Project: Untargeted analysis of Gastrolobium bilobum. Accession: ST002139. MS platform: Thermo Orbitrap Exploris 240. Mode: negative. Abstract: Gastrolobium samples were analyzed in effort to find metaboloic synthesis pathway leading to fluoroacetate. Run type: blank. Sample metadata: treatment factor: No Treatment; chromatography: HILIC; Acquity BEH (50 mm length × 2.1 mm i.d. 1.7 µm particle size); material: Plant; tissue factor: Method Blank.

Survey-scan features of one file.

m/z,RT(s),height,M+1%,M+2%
262.976,9,6.0e4,-,-
225.897,9,5.2e4,-,-
130.937,9,5.0e4,-,-
80.002,9,4.2e4,-,-
165.895,9,3.8e4,-,-
307.896,9,3.7e4,-,-
350.868,9,3.3e4,-,-
196.947,9,3.2e4,-,-
98.949,9,3.1e4,-,-
316.948,9,3.1e4,-,-
160.038,9,3.0e4,-,-
179.903,9,2.9e4,-,-
326.830,9,2.9e4,-,-
248.960,9,1.7e5,-,-
180.973,9,1.6e5,-,-
102.949,9,1.2e5,-,-
58.606,9,1.0e5,-,-
65.265,9,8.1e4,-,-
331.933,9,7.4e4,-,-
275.880,9,7.1e4,-,-
101.941,9,6.8e4,-,-
171.932,9,6.8e4,-,-
147.927,9,5.4e4,-,-
85.947,9,4.8e4,-,-
563.432,9,3.8e4,-,-
84.991,9,3.4e4,-,-
187.929,9,3.1e4,-,-
175.925,9,3.1e4,-,-
215.868,9,2.9e4,-,-
223.909,9,1.7e5,-,-
218.963,9,1.6e5,-,-
601.361,9,1.1e5,-,-
619.372,9,8.3e4,39,-
102.932,9,7.9e4,-,-
385.874,9,7.5e4,-,-
187.098,9,7.4e4,-,-
553.289,9,6.7e4,-,-
217.119,9,5.6e4,-,-
681.296,9,5.6e4,-,-
383.881,9,5.2e4,-,-
191.932,9,5.2e4,-,-
144.943,9,4.7e4,-,-
333.896,9,3.0e4,-,-
271.921,9,2.7e4,-,-
489.395,9,2.3e5,32,-
172.958,9,1.7e5,-,-
177.903,9,1.6e5,21,-
461.116,9,9.3e4,38,-
201.957,9,5.7e4,-,-
491.374,9,5.3e4,-,-
173.082,9,5.0e4,-,-
467.252,9,4.5e4,-,-
159.066,9,3.4e4,-,-
213.015,9,3.2e4,-,-
259.909,9,2.9e4,-,-
171.947,9,2.2e5,-,-
545.299,9,1.7e5,35,-
602.368,9,1.4e5,-,-
367.906,9,8.5e4,-,-
353.215,9,6.4e4,-,-
145.051,9,6.2e4,-,-
196.902,9,4.3e4,-,-
507.370,9,4.2e4,-,-
241.049,9,3.7e4,-,-
521.355,9,1.0e5,-,-
630.387,9,7.5e4,-,-
306.110,9,7.2e4,-,-
315.893,9,6.4e4,-,-
417.272,9,6.2e4,-,-
509.299,9,5.9e4,-,-
191.056,9,5.5e4,-,-
186.934,9,5.3e4,-,-
503.374,9,5.3e4,-,-
363.200,9,5.1e4,-,-
315.938,9,5.0e4,-,-
439.288,9,4.2e4,-,-
391.871,9,3.8e4,-,-
189.921,9,3.7e4,-,-
297.925,9,3.1e4,-,-
479.374,9,3.0e4,-,-
117.019,10,2.2e5,-,-
495.369,10,2.0e5,26,-
189.932,10,2.0e5,-,-
148.054,10,1.6e5,-,-
63.044,10,1.2e5,-,-
540.272,10,1.2e5,28,-
148.050,10,9.9e4,-,-
599.381,10,9.0e4,27,-
263.165,10,8.5e4,-,-
219.950,10,7.6e4,-,-
565.348,10,6.2e4,-,-
547.315,10,6.0e4,-,-
523.280,10,5.7e4,-,-
142.897,10,5.0e4,-,-
290.197,10,4.9e4,-,-
351.867,10,4.8e4,-,-
561.294,10,4.5e4,-,-
131.035,10,3.7e4,-,-
275.888,10,3.5e4,-,-
64.821,10,3.3e4,-,-
161.046,10,3.0e4,-,-
67.043,10,3.0e4,-,-
247.171,10,3.0e4,-,-
346.177,10,2.1e5,-,-
556.458,10,2.0e5,38,-
192.929,10,1.8e5,-,-
528.088,10,1.7e5,27,104
216.088,10,1.4e5,-,-
283.264,10,1.4e5,-,-
82.972,10,1.3e5,-,-
211.134,10,1.3e5,-,-
399.323,10,1.3e5,-,-
99.926,10,1.1e5,-,-
338.161,10,1.1e5,-,-
269.131,10,1.1e5,-,-
87.009,10,9.9e4,-,-
278.153,10,9.7e4,-,-
305.216,10,8.9e4,-,-
511.328,10,8.6e4,-,-
177.096,10,8.5e4,-,-
270.208,10,8.4e4,-,-
572.453,10,8.0e4,58,-
437.257,10,7.7e4,-,-
145.931,10,7.6e4,-,-
88.004,10,7.3e4,-,-
353.201,10,7.1e4,-,-
257.913,10,6.2e4,-,-
173.046,10,5.9e4,-,-
227.060,10,5.5e4,-,-
339.185,10,5.1e4,-,-
157.931,10,5.0e4,-,-
319.231,10,5.0e4,-,-
187.061,10,4.9e4,-,-
477.358,10,4.9e4,-,-
148.919,10,4.8e4,-,-
191.020,10,4.7e4,-,-
148.939,10,3.6e4,-,-
72.993,10,3.6e4,-,-
130.958,10,2.7e4,-,-
277.184,10,1.8e5,-,-
78.919,10,1.7e5,-,-
80.917,10,1.6e5,-,-
596.334,10,1.6e5,39,-
60.780,10,1.6e5,-,-
379.195,10,1.5e5,-,-
384.162,10,1.5e5,-,-
98.939,10,1.5e5,-,-
477.254,10,1.2e5,-,-
372.304,10,1.2e5,-,-
501.069,10,1.2e5,-,-
265.148,10,1.2e5,-,-
281.950,10,1.1e5,-,-
165.019,10,1.1e5,-,-
171.066,10,9.3e4,-,-
117.929,10,9.0e4,-,-
303.160,10,7.8e4,-,-
60.558,10,7.8e4,-,-
371.202,10,7.4e4,-,-
371.259,10,7.1e4,-,-
145.942,10,6.9e4,-,-
144.992,10,6.4e4,-,-
395.190,10,5.9e4,-,-
225.113,10,5.7e4,-,-
98.907,10,4.4e4,-,-
115.004,10,4.1e4,-,-
341.179,10,3.9e4,-,-
543.300,10,3.8e4,-,-
310.164,10,3.6e4,-,-
108.936,10,3.5e4,-,-
146.927,10,3.4e4,-,-
363.973,10,3.0e4,-,-
564.006,10,2.2e5,83,-
503.066,10,1.5e5,-,-
537.294,10,1.5e5,-,-
364.286,10,1.3e5,30,-
63.993,10,1.3e5,-,-
562.008,10,1.2e5,-,-
339.200,10,1.1e5,-,-
393.197,10,1.1e5,-,-
434.304,10,8.8e4,-,-
158.976,10,8.4e4,-,-
227.055,10,7.1e4,-,-
317.212,10,6.5e4,-,-
461.324,10,5.8e4,-,-
369.301,10,5.7e4,-,-
442.354,10,5.3e4,-,-
103.004,10,5.2e4,-,-
207.931,10,4.5e4,-,-
143.952,10,4.0e4,-,-
270.135,10,3.8e4,-,-
140.986,10,2.9e4,-,-
400.263,10,1.7e5,-,-
396.312,10,1.7e5,-,-
272.187,10,1.4e5,-,-
291.200,10,1.3e5,-,-
355.176,10,1.3e5,-,-
683.262,10,1.3e5,50,97
366.302,10,1.1e5,-,-
566.004,10,9.8e4,-,-
253.072,10,9.1e4,-,-
355.159,10,9.0e4,-,-
337.214,10,8.3e4,-,-
327.164,10,8.2e4,-,-
419.203,10,7.7e4,-,-
540.983,10,7.1e4,-,-
513.096,10,6.8e4,-,-
163.986,10,6.6e4,-,-
511.097,10,6.0e4,-,-
228.161,10,5.8e4,-,-
466.365,10,5.7e4,-,-
399.222,10,5.2e4,-,-
135.012,10,5.1e4,-,-
409.224,10,4.7e4,-,-
458.349,10,4.4e4,-,-
145.927,10,4.0e4,-,-
209.118,10,2.8e4,-,-
239.903,10,1.7e5,-,-
446.222,10,1.1e5,-,-
195.906,10,1.0e5,-,-
57.976,10,9.8e4,-,-
146.923,10,9.3e4,-,-
441.297,10,8.9e4,-,-
275.165,10,8.3e4,-,-
66.010,10,8.1e4,-,-
241.145,10,7.5e4,-,-
444.333,10,6.8e4,-,-
387.286,10,6.1e4,-,-
211.098,10,5.7e4,-,-
399.250,10,5.5e4,-,-
331.199,10,5.1e4,-,-
301.112,10,5.0e4,-,-
606.341,10,5.0e4,-,-
348.859,10,4.6e4,-,-
283.068,10,4.1e4,-,-
251.129,10,4.0e4,-,-
236.929,10,3.8e4,-,-
359.219,10,3.3e4,-,-
386.293,11,2.2e5,-,-
299.259,11,1.6e5,-,-
376.263,11,1.3e5,-,-
432.272,11,1.2e5,-,-
439.306,11,1.2e5,-,-
458.288,11,1.1e5,-,-
422.286,11,9.9e4,-,-
62.985,11,8.4e4,-,-
387.251,11,8.0e4,-,-
118.924,11,7.2e4,-,-
457.292,11,7.1e4,-,-
236.953,11,6.4e4,-,-
465.292,11,5.9e4,-,-
251.095,11,4.1e4,-,-
385.234,11,2.0e5,23,-
444.297,11,1.7e5,-,-
281.140,11,1.6e5,-,-
353.161,11,1.3e5,-,-
152.035,11,1.0e5,-,-
395.176,11,9.8e4,-,-
249.150,11,9.3e4,-,-
434.268,11,5.8e4,-,-
231.947,11,5.3e4,-,-
392.257,11,4.2e4,-,-
371.154,11,4.2e4,-,-
114.934,11,4.2e4,-,-
79.018,11,4.1e4,-,-
336.891,11,3.6e4,-,-
327.145,11,3.3e4,-,-
271.228,11,3.0e4,-,-
518.259,11,1.2e5,-,-
188.942,11,1.1e5,-,-
380.281,11,9.5e4,-,-
220.098,11,8.4e4,-,-
455.264,11,7.4e4,-,-
464.323,11,7.3e4,-,-
491.240,11,5.6e4,-,-
299.150,11,5.3e4,-,-
162.987,11,3.9e4,-,-
255.123,11,2.7e4,-,-
400.271,11,1.8e5,-,-
401.230,11,1.7e5,-,-
443.276,11,1.6e5,-,-
394.220,11,1.6e5,-,-
377.230,11,1.3e5,-,-
442.281,11,1.2e5,-,-
426.286,11,9.9e4,-,-
197.020,11,7.6e4,-,-
169.051,11,7.4e4,-,-
417.225,11,6.1e4,-,-
311.114,11,6.0e4,-,-
144.943,11,5.5e4,-,-
325.130,11,5.4e4,-,-
226.181,11,5.1e4,-,-
481.314,11,4.8e4,-,-
424.301,11,4.3e4,-,-
313.238,11,4.2e4,-,-
315.145,11,4.2e4,-,-
147.947,11,2.6e4,-,-
309.171,11,2.0e5,19,-
417.261,11,1.6e5,-,-
449.279,11,1.5e5,-,-
321.139,11,1.3e5,-,-
401.265,11,1.3e5,-,-
434.214,11,1.0e5,-,-
384.276,11,9.5e4,-,-
253.145,11,8.2e4,-,-
255.160,11,7.4e4,-,-
391.201,11,6.6e4,-,-
285.117,11,6.1e4,-,-
435.219,11,5.7e4,-,-
475.303,11,5.4e4,-,-
307.080,11,5.2e4,-,-
326.904,11,5.2e4,-,-
451.274,11,4.8e4,-,-
191.932,11,4.2e4,-,-
499.172,11,1.9e5,-,-
406.310,11,1.8e5,-,-
310.154,11,1.4e5,-,-
422.305,11,1.3e5,-,-
336.859,11,9.1e4,-,-
462.308,11,7.2e4,-,-
312.151,11,5.1e4,-,-
487.248,11,4.2e4,-,-
355.224,11,3.5e4,-,-
391.871,11,3.4e4,-,-
136.910,11,3.2e4,-,-
179.035,11,2.6e4,-,-
436.284,11,2.3e5,30,30
269.139,11,2.1e5,-,-
421.292,11,9.8e4,-,-
492.293,11,9.4e4,-,-
515.370,11,8.7e4,-,-
479.297,11,8.7e4,-,-
203.104,11,7.7e4,-,-
464.156,11,4.9e4,-,-
285.135,11,4.7e4,-,-
452.277,11,3.9e4,-,-
245.067,11,3.7e4,-,-
121.030,11,3.6e4,-,-
356.171,12,1.4e5,-,-
532.361,12,1.0e5,-,-
421.227,12,1.0e5,-,-
316.188,12,8.8e4,-,-
287.086,12,6.9e4,-,-
407.169,12,6.9e4,-,-
209.070,12,5.1e4,-,-
361.198,12,4.4e4,-,-
658.501,12,4.3e4,-,-
51.478,12,3.1e4,-,-
464.262,12,3.0e4,-,-
466.172,12,2.1e5,-,-
407.253,12,1.5e5,30,-
483.162,12,1.1e5,-,-
485.196,12,7.5e4,-,-
406.181,12,6.8e4,-,-
456.144,12,5.6e4,-,-
328.213,12,5.6e4,-,-
347.182,12,4.4e4,-,-
439.190,12,1.2e5,-,-
321.211,12,1.2e5,-,-
302.197,12,1.0e5,-,-
319.188,12,9.6e4,-,-
345.203,12,7.4e4,-,-
418.281,12,6.6e4,-,-
424.243,12,4.7e4,-,-
214.182,12,4.0e4,-,-
227.129,12,1.7e5,-,-
303.156,12,1.6e5,-,-
333.167,12,1.6e5,-,-
475.071,12,1.3e5,-,-
435.271,12,1.2e5,-,-
477.282,12,1.1e5,28,-
473.074,12,1.1e5,-,-
320.146,12,1.0e5,-,-
307.195,12,8.6e4,-,-
135.971,12,7.1e4,-,-
316.177,12,6.7e4,-,-
68.014,12,6.2e4,-,-
439.153,12,5.3e4,-,-
351.221,12,5.1e4,-,-
186.934,12,2.8e4,-,-
420.236,12,1.4e5,-,-
330.092,12,1.1e5,-,-
199.061,12,1.1e5,-,-
321.167,12,8.7e4,-,-
573.272,12,8.4e4,-,-
236.068,12,7.3e4,-,-
195.066,12,6.5e4,-,-
458.273,12,5.8e4,-,-
543.241,12,4.9e4,-,-
336.116,12,4.8e4,-,-
87.020,12,4.8e4,-,-
495.257,12,2.0e5,36,46
51.032,12,1.8e5,-,-
134.895,12,1.7e5,-,-
527.267,12,1.1e5,-,-
239.056,12,1.1e5,-,-
337.206,12,8.0e4,-,-
319.151,12,6.9e4,-,-
249.942,12,6.2e4,-,-
605.211,12,5.9e4,-,-
155.071,12,5.5e4,-,-
